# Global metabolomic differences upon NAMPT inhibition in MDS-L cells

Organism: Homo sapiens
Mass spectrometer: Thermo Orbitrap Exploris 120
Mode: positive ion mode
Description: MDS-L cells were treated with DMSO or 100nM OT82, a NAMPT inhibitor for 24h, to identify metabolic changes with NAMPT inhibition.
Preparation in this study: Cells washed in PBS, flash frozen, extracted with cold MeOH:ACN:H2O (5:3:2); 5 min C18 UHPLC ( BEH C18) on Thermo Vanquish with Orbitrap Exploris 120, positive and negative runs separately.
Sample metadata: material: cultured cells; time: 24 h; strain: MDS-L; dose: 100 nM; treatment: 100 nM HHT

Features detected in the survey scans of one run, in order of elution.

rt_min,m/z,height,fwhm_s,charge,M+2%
0.75,610.612,8.9e4,5,-,-
0.75,334.748,8.4e4,5,-,-
0.75,612.561,8.4e4,4,-,-
0.75,798.417,8.2e4,3,-,-
0.75,796.419,8.2e4,2,-,-
0.75,784.488,8.1e4,4,-,-
0.75,786.485,7.8e4,4,-,-
0.75,924.384,7.8e4,2,-,-
0.75,764.485,7.5e4,2,-,-
0.75,750.555,7.3e4,5,-,-
0.75,840.449,7.1e4,4,-,-
0.75,788.481,6.8e4,4,-,-
0.75,216.833,6.6e4,3,-,-
0.75,740.458,6.4e4,2,-,-
0.75,158.081,6.0e4,64,-,-
0.75,858.420,5.9e4,2,-,-
0.75,908.440,5.6e4,5,-,-
0.75,276.789,5.5e4,3,-,-
0.75,710.521,5.5e4,4,-,-
0.75,870.420,4.9e4,3,-,-
0.75,768.479,4.4e4,2,-,-
0.75,664.528,2.6e5,4,-,-
0.75,780.446,1.5e5,3,-,-
0.75,566.582,1.3e5,4,-,-
0.75,562.588,1.2e5,5,-,-
0.75,686.558,1.2e5,4,-,-
0.75,174.128,1.2e5,67,-,-
0.75,846.440,1.1e5,4,-,-
0.75,670.520,9.4e4,4,-,-
0.75,390.757,9.3e4,4,-,-
0.75,732.550,8.0e4,4,-,-
0.75,720.490,8.0e4,4,-,-
0.75,496.644,7.9e4,5,-,-
0.75,568.579,7.7e4,4,-,-
0.75,452.662,7.1e4,4,-,-
0.75,782.490,6.4e4,3,-,-
0.75,678.506,6.2e4,4,-,-
0.75,98.920,5.8e4,4,-,-
0.75,394.704,5.3e4,1,-,-
0.75,324.735,3.9e4,3,-,-
0.75,608.567,3.7e5,4,-,-
0.75,726.481,1.3e5,3,-,-
0.75,620.547,8.9e4,4,-,-
0.75,684.497,8.5e4,2,-,-
0.75,752.505,8.2e4,4,-,-
0.75,556.643,7.3e4,4,-,-
0.75,386.761,7.3e4,4,-,-
0.75,846.488,6.9e4,4,-,-
0.75,922.387,6.5e4,2,-,-
0.75,862.432,6.4e4,2,-,-
0.75,113.071,6.1e4,4,-,-
0.75,738.461,5.4e4,3,-,-
0.75,652.562,5.2e4,3,-,-
0.75,844.490,4.2e4,2,-,-
0.76,666.526,2.8e5,4,-,-
0.76,622.544,1.5e5,4,-,-
0.76,724.484,1.3e5,4,-,-
0.76,502.632,8.1e4,4,-,-
0.76,680.503,8.1e4,4,-,-
0.76,626.538,7.2e4,4,-,-
0.76,902.449,6.6e4,5,-,-
0.76,848.485,5.5e4,4,-,-
0.76,492.698,4.7e4,4,-,-
0.76,398.741,4.7e4,2,-,-
0.76,898.361,4.5e4,1,-,-
0.76,782.443,1.9e5,3,-,-
0.76,554.602,6.9e4,3,-,-
0.76,550.656,6.8e4,5,-,-
0.76,594.698,3.7e4,3,-,-
0.76,164.008,3.7e4,2,-,-
0.77,602.576,1.2e5,4,-,-
0.77,185.990,4.5e4,2,-,-
0.77,132.066,5.6e4,2,-,-
0.77,169.058,3.8e4,2,-,-
0.78,110.060,5.4e4,62,-,-
0.78,191.040,6.3e4,2,-,-
0.78,290.803,3.9e4,2,-,-
0.79,724.707,6.4e4,1,-,-
0.79,642.721,6.2e4,2,-,-
0.79,702.725,5.8e4,1,-,-
0.79,546.789,4.8e4,1,-,-
0.79,604.747,4.8e4,3,-,-
0.79,442.821,3.4e4,1,-,-
0.79,326.014,3.0e4,1,-,-
0.79,160.920,2.9e4,2,-,-
0.80,502.825,4.2e5,2,-,-
0.80,524.807,1.7e5,1,-,-
0.80,644.766,9.1e4,1,-,-
0.80,518.799,7.4e4,1,-,-
0.80,764.725,7.2e4,1,-,-
0.80,786.707,5.6e4,1,-,-
0.80,142.026,4.5e4,3,-,-
0.80,562.780,3.6e4,1,-,-
0.80,480.843,3.3e5,2,-,-
0.80,600.802,3.1e5,2,-,-
0.80,360.884,2.8e5,2,-,-
0.80,622.784,2.4e5,2,-,-
0.80,100.989,1.7e5,2,-,-
0.80,742.743,1.2e5,2,-,-
0.80,720.761,9.3e4,1,-,-
